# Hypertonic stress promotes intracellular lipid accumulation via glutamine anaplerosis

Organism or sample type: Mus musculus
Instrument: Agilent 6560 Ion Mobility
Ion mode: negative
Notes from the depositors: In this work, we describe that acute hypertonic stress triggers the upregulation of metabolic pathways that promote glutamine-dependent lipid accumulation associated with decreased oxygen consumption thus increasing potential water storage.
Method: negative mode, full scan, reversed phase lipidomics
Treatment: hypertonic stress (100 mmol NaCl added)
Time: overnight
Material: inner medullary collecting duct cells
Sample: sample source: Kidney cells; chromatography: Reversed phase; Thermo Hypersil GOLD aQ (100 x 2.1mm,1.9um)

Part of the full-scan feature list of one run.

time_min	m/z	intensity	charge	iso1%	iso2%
13.66	1554.1398	1.6e4	1	82	70
13.66	826.5653	1.5e4	-	-	-
13.66	1531.1283	1.2e4	-	-	-
13.66	259.0013	8.5e3	-	-	-
13.68	1578.1060	1.9e4	1	93	-
13.68	820.5532	1.8e4	-	-	-
13.68	1567.1245	1.4e4	1	78	54
13.68	1580.1337	1.1e4	-	-	-
13.69	781.5721	1.4e4	-	-	-
13.69	853.6414	1.3e4	-	-	-
13.69	689.6450	1.3e4	-	-	-
13.69	581.5265	1.1e4	-	-	-
13.69	1641.1353	9.7e3	-	-	-
13.71	1505.1110	2.2e4	-	-	-
13.71	1572.1586	1.5e4	1	83	-
13.71	1479.0998	1.4e4	-	-	-
13.71	1642.1815	1.1e4	1	96	59
13.71	1589.1737	9.8e3	-	-	-
13.71	833.7298	7.5e3	-	-	-
13.73	605.5852	8.8e3	-	-	-
13.73	610.4872	8.7e3	-	-	-
13.73	513.0204	7.7e3	-	-	-
13.73	1570.1383	7.7e3	1	102	-
13.74	1600.1752	2.3e4	1	101	-
13.74	1584.1575	2.1e4	1	92	-
13.74	877.5835	1.9e4	1	61	-
13.74	924.5948	1.8e4	1	56	-
13.74	908.6014	1.7e4	1	59	-
13.74	1626.1987	1.7e4	1	95	54
13.74	773.5748	1.5e4	-	-	-
13.74	1652.2126	9.8e3	1	96	-
13.74	465.0164	8.1e3	-	-	-
13.74	351.0067	7.9e3	-	-	-
13.74	579.0273	7.5e3	-	-	-
13.76	823.5660	1.5e4	1	60	-
13.76	591.5715	1.4e4	-	-	-
13.76	1582.1455	8.8e3	1	82	-
13.76	319.0028	8.4e3	-	-	-
13.76	837.0510	7.6e3	-	-	-
13.78	649.6129	1.5e4	1	49	-
13.78	733.6759	8.6e3	-	-	-
13.79	755.0435	7.8e3	-	-	-
13.81	1165.7574	2.3e4	1	69	-
13.81	1119.7509	8.6e3	-	-	-
13.83	903.5978	1.9e4	1	59	-
13.83	826.5903	1.9e4	-	-	-
13.83	1191.7734	1.0e4	1	82	-
13.83	745.6127	9.1e3	-	-	-
13.83	835.7371	8.5e3	-	-	-
13.83	853.6299	8.2e3	-	-	-
13.84	763.6871	1.2e4	-	-	-
13.84	779.7071	1.1e4	-	-	-
13.84	1424.0483	9.6e3	1	107	-
13.86	813.5492	1.4e4	-	-	-
13.88	1501.1388	2.1e4	-	-	-
13.88	679.6228	1.3e4	1	49	-
13.88	862.5593	1.2e4	-	-	-
13.88	886.5777	1.1e4	-	-	-
13.88	631.6029	1.1e4	-	-	-
13.88	852.6119	1.0e4	-	-	-
13.88	1280.0823	1.0e4	-	-	-
13.88	1527.1490	9.5e3	-	-	-
13.89	624.5580	9.1e3	-	-	-
13.89	619.6011	8.8e3	-	-	-
13.91	1518.1079	1.6e4	1	68	-
13.91	1489.1294	1.3e4	-	-	-
13.91	909.6272	8.8e3	-	-	-
13.93	1506.1318	2.4e4	1	91	-
13.93	1493.0947	1.8e4	-	-	-
13.93	1457.1098	1.7e4	1	71	55
13.93	1542.1504	1.1e4	-	-	-
13.93	1320.0848	8.1e3	1	105	-
13.94	1406.0878	2.5e4	1	71	-
13.94	1420.1069	2.2e4	1	83	-
13.94	564.5368	2.1e4	1	48	-
13.94	1558.1420	2.0e4	1	97	-
13.94	892.6413	1.8e4	1	59	-
13.94	662.5738	1.5e4	1	55	-
13.94	1581.1443	8.5e3	-	-	-
13.94	1281.0859	8.3e3	-	-	-
13.96	1540.1536	1.9e4	-	-	-
13.96	705.6719	1.8e4	1	46	-
13.96	1610.1924	1.0e4	1	99	-
13.96	759.5641	9.3e3	-	-	-
13.96	902.6233	8.6e3	-	-	-
13.98	627.5327	8.2e3	-	-	-
13.99	854.6262	2.4e4	1	52	-
13.99	1612.2112	8.5e3	-	-	-
13.99	651.6243	8.0e3	-	-	-
13.99	925.5974	7.8e3	-	-	-
14.01	1586.1998	1.8e4	1	101	-
14.01	313.0788	1.6e4	-	-	-
14.01	165.0390	1.5e4	-	-	-
14.01	761.6978	1.3e4	-	-	-
14.01	1628.2108	1.1e4	1	80	-
14.01	1487.5361	9.6e3	2	121	-
14.01	1500.5430	8.5e3	2	134	-
14.06	865.5951	1.2e4	-	-	-
14.08	1484.1593	2.1e4	1	88	48
14.08	1605.1911	1.4e4	1	56	-
14.08	1579.1758	8.9e3	-	-	-
14.09	1482.1294	1.6e4	1	67	-
14.09	1481.1511	1.4e4	-	-	-
14.11	884.6058	2.4e4	1	56	22
14.11	1551.1784	1.3e4	-	-	-
14.13	735.6888	1.5e4	1	53	-
14.14	718.5389	2.3e4	1	45	-
14.14	1461.1328	2.1e4	1	96	59
14.16	1488.1440	2.5e4	1	67	-
14.16	908.6380	2.4e4	1	57	26
14.16	1487.1489	1.6e4	-	-	-
14.16	1296.0821	1.1e4	1	100	54
14.16	1530.1494	8.9e3	1	82	-
14.16	1556.1534	8.6e3	1	92	-
14.18	813.6065	2.3e4	-	-	-
14.18	722.6733	1.0e4	-	-	-
14.18	1504.1518	9.4e3	1	91	-
14.18	717.6759	8.8e3	-	-	-
14.19	647.6338	1.8e4	1	50	-
14.21	1588.2188	1.4e4	1	98	-
14.22	1600.1518	1.1e4	1	92	-
14.26	1628.2143	9.9e3	1	99	-
14.27	1503.1594	9.1e3	-	-	-
14.31	1688.2015	2.2e4	1	98	57
14.32	837.6211	8.3e3	-	-	-
14.32	1412.1628	7.8e3	1	95	-
14.34	741.5635	2.0e4	-	-	-
14.34	578.5524	1.7e4	-	-	-
14.34	579.5407	8.5e3	-	-	-
14.36	820.5489	8.8e3	-	-	-
14.36	968.5821	8.7e3	-	-	-
14.37	1452.8929	2.1e4	1	88	43
14.37	862.6320	8.2e3	-	-	-
14.37	1549.1997	8.0e3	-	-	-
14.39	839.5640	8.0e3	-	-	-
14.41	649.6432	1.3e4	1	46	-
14.41	839.6210	9.6e3	-	-	-
14.41	1575.2249	8.8e3	-	-	-
14.41	1530.1840	8.1e3	-	-	-
14.41	848.5896	7.7e3	-	-	-
14.42	871.6199	2.5e4	-	-	-
14.42	805.7285	1.4e4	-	-	-
14.42	1672.2396	1.1e4	1	106	63
14.42	747.6870	1.0e4	-	-	-
14.42	1601.2408	8.0e3	-	-	-
14.42	851.6013	7.8e3	-	-	-
14.44	923.6472	1.6e4	1	60	-
14.46	897.6327	1.7e4	1	59	-
14.46	622.5803	1.3e4	-	-	-
14.46	649.6146	1.0e4	-	-	-
14.46	778.7019	7.6e3	-	-	-
14.47	886.6444	2.5e4	-	-	-
14.47	877.6148	1.7e4	-	-	-
14.47	1584.1861	1.2e4	1	107	-
14.47	864.5751	1.2e4	-	-	-
14.47	775.5795	1.2e4	-	-	-
14.47	1656.2488	9.6e3	1	104	-
14.49	493.4990	9.5e3	-	-	-
14.51	801.6100	1.1e4	-	-	-
14.51	729.0420	8.0e3	-	-	-
14.51	393.0084	7.7e3	-	-	-
14.52	700.6102	9.1e3	-	-	-
14.52	307.0058	8.7e3	-	-	-
14.52	441.0146	8.6e3	-	-	-
14.52	379.0070	8.6e3	-	-	-
14.52	176.9983	8.4e3	-	-	-
14.52	254.9888	8.3e3	-	-	-
14.52	755.0438	8.0e3	-	-	-
14.54	910.6248	1.7e4	-	-	-
14.54	455.0184	1.0e4	-	-	-
14.54	209.0036	8.7e3	-	-	-
14.54	301.0018	7.7e3	-	-	-
14.56	165.0402	2.1e4	-	-	-
14.56	815.5640	1.7e4	-	-	-
14.56	661.6475	1.3e4	-	-	-
14.56	815.5971	1.2e4	-	-	-
14.56	369.0079	9.4e3	-	-	-
14.56	817.0516	9.2e3	-	-	-
14.56	242.9887	8.9e3	-	-	-
14.56	765.6985	8.3e3	-	-	-
14.56	283.0012	7.9e3	-	-	-
14.56	917.0575	7.7e3	-	-	-
14.57	703.5474	1.5e4	-	-	-
14.57	835.7442	1.1e4	-	-	-
14.57	385.0103	8.2e3	-	-	-
14.57	731.0410	8.0e3	-	-	-
14.57	776.7233	7.7e3	-	-	-
14.59	903.6323	1.9e4	1	64	-
14.59	732.6948	1.0e4	-	-	-
14.59	921.8090	8.9e3	-	-	-
14.59	565.5200	8.6e3	-	-	-
14.59	443.0145	8.2e3	-	-	-
14.61	1526.1822	1.1e4	1	102	-
14.61	1474.1505	1.0e4	1	92	-
14.61	298.9990	9.2e3	-	-	-
14.61	775.0508	8.5e3	-	-	-
14.61	325.0037	7.8e3	-	-	-
14.61	911.0580	7.5e3	-	-	-
14.62	784.5890	2.3e4	1	56	-
14.62	820.6116	1.5e4	1	57	-
14.62	775.7233	1.3e4	-	-	-
14.62	787.5330	1.0e4	-	-	-
14.62	1519.1126	9.9e3	-	-	-
14.62	775.5689	9.9e3	-	-	-
14.62	330.9958	9.6e3	-	-	-
14.62	1500.1669	8.7e3	1	111	-
14.62	1540.2116	8.7e3	-	-	-
14.62	359.0052	8.4e3	-	-	-
14.62	517.0204	8.2e3	-	-	-
14.62	337.0044	8.1e3	-	-	-
14.64	769.5981	1.4e4	-	-	-
14.64	1544.1850	1.4e4	-	-	-
14.64	1492.9238	1.2e4	1	90	-
14.64	665.0378	8.8e3	-	-	-
14.64	1570.1969	7.6e3	-	-	-
14.66	1484.1403	2.2e4	1	91	-
14.66	549.5250	1.1e4	-	-	-
14.67	1460.1364	2.0e4	1	80	-
14.67	821.7527	1.6e4	-	-	-
14.67	1510.1534	1.4e4	1	86	102
14.69	1135.7188	1.6e4	1	77	-
14.69	1534.8956	1.6e4	1	88	-
14.69	806.7360	8.9e3	-	-	-
14.69	1545.1730	8.6e3	-	-	-
14.71	592.5692	2.4e4	1	54	-
14.71	692.6616	1.4e4	-	-	-
14.71	655.5635	1.2e4	-	-	-
14.71	959.0617	7.6e3	-	-	-
14.72	618.5832	1.3e4	-	-	-
14.72	681.5814	1.1e4	-	-	-
14.72	751.7070	1.0e4	-	-	-
14.74	1462.1523	1.7e4	1	81	-
14.74	673.6501	1.7e4	-	-	-
14.74	1016.7249	1.6e4	1	70	-
14.74	507.5133	1.1e4	-	-	-
14.74	1519.1733	1.0e4	-	-	-
14.74	933.8133	7.9e3	-	-	-
14.74	808.7460	7.8e3	-	-	-
14.76	721.6698	2.1e4	1	57	-
14.76	1488.1666	1.6e4	1	84	55
14.76	893.7819	8.4e3	-	-	-
14.77	990.7098	2.2e4	1	55	-
14.77	1514.1834	1.1e4	1	79	-
14.77	1545.1888	9.3e3	-	-	-
14.77	276.9963	8.5e3	-	-	-
14.77	345.0068	8.1e3	-	-	-
14.77	985.0646	7.7e3	-	-	-
14.77	267.0017	7.6e3	-	-	-
14.79	919.6278	2.2e4	1	52	-
14.79	1161.7349	1.1e4	1	80	-
14.79	242.9879	1.1e4	-	-	-
14.79	943.0632	8.1e3	-	-	-
14.81	875.6838	1.4e4	1	62	-
14.81	850.6022	1.1e4	-	-	-
14.81	827.0515	9.8e3	-	-	-
14.81	945.6443	9.7e3	-	-	-
14.81	377.0106	9.0e3	-	-	-
14.82	247.0005	1.0e4	-	-	-
14.82	531.0191	9.8e3	-	-	-
14.82	863.0564	9.5e3	-	-	-
14.82	327.0036	8.4e3	-	-	-
14.82	953.0604	7.9e3	-	-	-
14.84	693.6614	1.2e4	-	-	-
14.84	655.0367	1.0e4	-	-	-
14.84	949.0625	8.6e3	-	-	-
14.84	855.0530	8.5e3	-	-	-
14.84	937.0590	7.8e3	-	-	-
14.86	999.0684	8.0e3	-	-	-
14.87	911.6511	2.3e4	-	-	-
14.87	910.6485	2.2e4	-	-	-
14.87	411.0121	1.2e4	-	-	-
14.87	204.9906	1.1e4	-	-	-
14.87	829.7652	8.8e3	-	-	-
14.87	919.0594	8.3e3	-	-	-
14.87	263.0051	8.2e3	-	-	-
14.89	507.4782	8.8e3	-	-	-
14.89	997.0644	7.8e3	-	-	-
14.91	1207.8030	1.3e4	1	75	-
14.91	589.0316	1.0e4	-	-	-
14.91	244.9849	9.8e3	-	-	-
14.91	859.0542	8.8e3	-	-	-
14.92	877.7844	1.2e4	-	-	-
14.92	867.0560	9.6e3	-	-	-
14.92	875.7772	9.4e3	-	-	-
14.92	891.8052	9.4e3	-	-	-
14.92	461.0171	9.3e3	-	-	-
14.92	909.0594	9.2e3	-	-	-
14.92	347.0080	8.4e3	-	-	-
14.94	808.6636	2.2e4	1	55	-
14.94	922.6600	1.7e4	1	77	-
14.94	579.0296	1.3e4	2	95	-
14.94	905.8132	1.2e4	-	-	-
14.94	859.7755	1.1e4	-	-	-
14.94	831.7697	1.0e4	-	-	-
14.94	395.0100	1.0e4	-	-	-
14.94	933.8254	9.9e3	-	-	-
14.94	865.7808	9.5e3	-	-	-
14.94	963.0656	8.4e3	-	-	-
14.95	896.6485	2.5e4	1	63	46
14.95	866.5924	2.3e4	1	53	-
14.95	807.7423	1.7e4	1	53	-
14.95	919.8215	1.1e4	-	-	-
14.95	431.0078	1.1e4	-	-	-
14.95	427.0167	1.1e4	-	-	-
14.95	459.0186	1.0e4	-	-	-
14.95	349.0066	1.0e4	-	-	-
14.95	963.8513	1.0e4	-	-	-
14.95	343.0055	9.9e3	-	-	-
14.95	273.1342	9.8e3	-	-	-
14.95	353.0082	9.6e3	-	-	-
14.95	881.0566	9.0e3	-	-	-
14.95	947.8461	8.7e3	-	-	-
14.95	935.8200	8.7e3	-	-	-
14.95	941.0599	8.3e3	-	-	-
14.95	947.0638	8.2e3	-	-	-
14.95	979.0660	8.2e3	-	-	-
14.97	664.6273	1.4e4	-	-	-
14.97	833.7654	1.3e4	-	-	-
14.97	481.0128	1.1e4	-	-	-
14.97	301.0048	1.1e4	-	-	-
14.97	565.5544	1.1e4	-	-	-
14.97	785.0495	1.1e4	-	-	-
14.97	755.0454	1.0e4	-	-	-
14.97	763.0462	9.9e3	-	-	-
14.97	337.0086	9.8e3	-	-	-
14.97	790.7360	9.8e3	-	-	-
14.97	887.0566	9.5e3	-	-	-
14.97	835.7560	9.4e3	-	-	-
14.97	327.0036	9.2e3	-	-	-
14.97	921.8173	9.2e3	-	-	-
14.97	907.0585	9.1e3	-	-	-
14.97	903.0592	8.8e3	-	-	-
14.97	607.5678	8.5e3	-	-	-
14.97	955.0623	8.3e3	-	-	-
14.99	847.7796	1.7e4	1	58	-
14.99	413.0124	1.1e4	-	-	-
14.99	759.7225	1.1e4	-	-	-
14.99	371.0106	1.1e4	-	-	-
14.99	231.0032	1.1e4	-	-	-
14.99	667.0381	1.0e4	-	-	-
14.99	555.0251	1.0e4	-	-	-
14.99	457.0162	1.0e4	-	-	-
14.99	304.9980	1.0e4	-	-	-
14.99	759.0444	1.0e4	-	-	-
14.99	315.0063	9.8e3	-	-	-
14.99	917.8204	9.6e3	-	-	-
14.99	877.0554	9.5e3	-	-	-
14.99	471.0204	9.4e3	-	-	-
14.99	893.0566	9.3e3	-	-	-
14.99	254.9876	9.3e3	-	-	-
14.99	257.0034	8.8e3	-	-	-
14.99	921.0582	8.6e3	-	-	-
14.99	973.0647	8.5e3	-	-	-
14.99	945.0604	8.4e3	-	-	-
14.99	929.0603	8.3e3	-	-	-
14.99	951.0617	8.2e3	-	-	-
14.99	271.1909	8.1e3	-	-	-
14.99	931.0603	8.1e3	-	-	-
15.00	313.0783	1.9e4	-	-	-
15.00	401.0099	1.5e4	-	-	-
15.00	276.9970	1.4e4	-	-	-
15.00	474.2856	1.3e4	-	-	-
15.00	431.0027	1.2e4	-	-	-
15.00	547.0254	1.2e4	-	-	-
15.00	525.0240	1.1e4	-	-	-
15.00	857.0545	1.1e4	-	-	-
15.00	192.9908	1.1e4	-	-	-
15.00	493.0216	1.1e4	-	-	-
15.00	333.0081	1.1e4	-	-	-
15.00	359.0045	1.1e4	-	-	-
15.00	693.0394	1.1e4	-	-	-
15.00	289.0075	1.1e4	-	-	-
15.00	317.0044	1.1e4	-	-	-
15.00	273.0147	1.1e4	-	-	-
15.00	557.0274	1.1e4	-	-	-
15.00	783.0467	1.1e4	-	-	-
15.00	517.0203	1.0e4	-	-	-
15.00	345.0040	1.0e4	-	-	-
15.00	1144.9288	1.0e4	-	-	-
15.00	573.0299	1.0e4	-	-	-
15.00	635.0348	9.8e3	-	-	-
15.00	821.0511	9.3e3	-	-	-
15.00	933.0606	9.1e3	-	-	-
15.00	861.0553	8.9e3	-	-	-
15.00	895.0573	8.9e3	-	-	-
15.00	283.0039	8.8e3	-	-	-
15.00	901.0578	8.8e3	-	-	-
15.00	911.0590	8.6e3	-	-	-
15.00	923.0599	8.5e3	-	-	-
15.00	977.0631	7.7e3	-	-	-
15.02	165.0402	2.2e4	-	-	-
15.02	936.6683	2.0e4	1	59	-
15.02	451.0155	1.2e4	-	-	-
15.02	299.0009	1.1e4	-	-	-
15.02	695.0356	1.1e4	-	-	-
15.02	845.7697	1.1e4	-	-	-
15.02	653.0372	1.1e4	-	-	-
15.02	365.0116	1.0e4	-	-	-
15.02	303.0034	1.0e4	-	-	-
15.02	335.0048	1.0e4	-	-	-
